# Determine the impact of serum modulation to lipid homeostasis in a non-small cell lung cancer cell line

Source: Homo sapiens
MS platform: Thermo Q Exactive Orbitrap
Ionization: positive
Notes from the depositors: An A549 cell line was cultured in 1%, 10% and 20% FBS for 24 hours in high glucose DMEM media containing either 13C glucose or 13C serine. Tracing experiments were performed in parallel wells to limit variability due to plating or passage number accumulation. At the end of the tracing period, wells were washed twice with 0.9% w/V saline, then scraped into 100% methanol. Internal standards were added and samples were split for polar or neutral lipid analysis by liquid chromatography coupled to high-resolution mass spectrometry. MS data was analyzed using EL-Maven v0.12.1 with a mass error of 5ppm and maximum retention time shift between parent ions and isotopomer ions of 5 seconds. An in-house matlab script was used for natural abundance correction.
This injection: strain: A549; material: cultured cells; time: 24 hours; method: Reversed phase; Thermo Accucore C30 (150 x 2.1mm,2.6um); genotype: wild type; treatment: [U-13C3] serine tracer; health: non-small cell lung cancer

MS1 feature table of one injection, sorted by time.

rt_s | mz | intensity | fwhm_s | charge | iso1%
151 | 358.258 | 9.9e4 | 29 | - | -
151 | 384.237 | 9.9e4 | 16 | - | -
152 | 550.322 | 1.8e5 | 45 | - | -
152 | 499.230 | 1.7e5 | 36 | - | -
152 | 362.253 | 1.7e5 | 48 | - | -
152 | 430.279 | 1.7e5 | 51 | - | -
152 | 383.182 | 1.6e5 | 28 | - | -
152 | 439.209 | 1.5e5 | 38 | - | -
152 | 251.164 | 1.4e5 | 40 | - | -
152 | 422.274 | 1.3e5 | 39 | - | -
152 | 555.256 | 1.1e5 | 23 | - | -
152 | 442.279 | 1.1e5 | 26 | - | -
152 | 402.248 | 4.9e5 | 44 | - | -
152 | 473.178 | 1.9e5 | 34 | - | -
153 | 460.290 | 2.8e5 | 45 | - | -
153 | 418.279 | 2.2e5 | 49 | - | -
153 | 413.193 | 1.7e5 | 31 | - | -
154 | 404.264 | 4.1e5 | 46 | - | -
154 | 295.190 | 1.6e5 | 43 | - | -
154 | 406.279 | 1.0e5 | 35 | - | -
154 | 477.289 | 9.8e4 | 29 | - | -
154 | 257.174 | 9.7e4 | 17 | - | -
155 | 376.259 | 7.3e5 | 35 | - | -
155 | 379.215 | 3.1e5 | 35 | - | -
155 | 497.214 | 2.1e5 | 35 | - | -
155 | 478.300 | 1.5e5 | 50 | - | -
155 | 332.243 | 1.5e5 | 40 | - | -
155 | 546.327 | 1.2e5 | 46 | - | -
155 | 432.295 | 1.2e5 | 44 | - | -
155 | 492.280 | 3.8e5 | 53 | 1 | 21
155 | 325.200 | 2.5e5 | 47 | - | -
155 | 400.144 | 1.9e5 | 35 | - | -
155 | 392.264 | 1.4e5 | 40 | - | -
155 | 331.190 | 1.3e5 | 25 | - | -
155 | 516.316 | 1.3e5 | 54 | - | -
155 | 590.353 | 9.1e4 | 42 | - | -
156 | 464.285 | 1.9e5 | 48 | - | -
156 | 309.206 | 1.1e5 | 49 | - | -
156 | 427.209 | 9.5e4 | 24 | - | -
157 | 393.285 | 3.8e5 | 34 | - | -
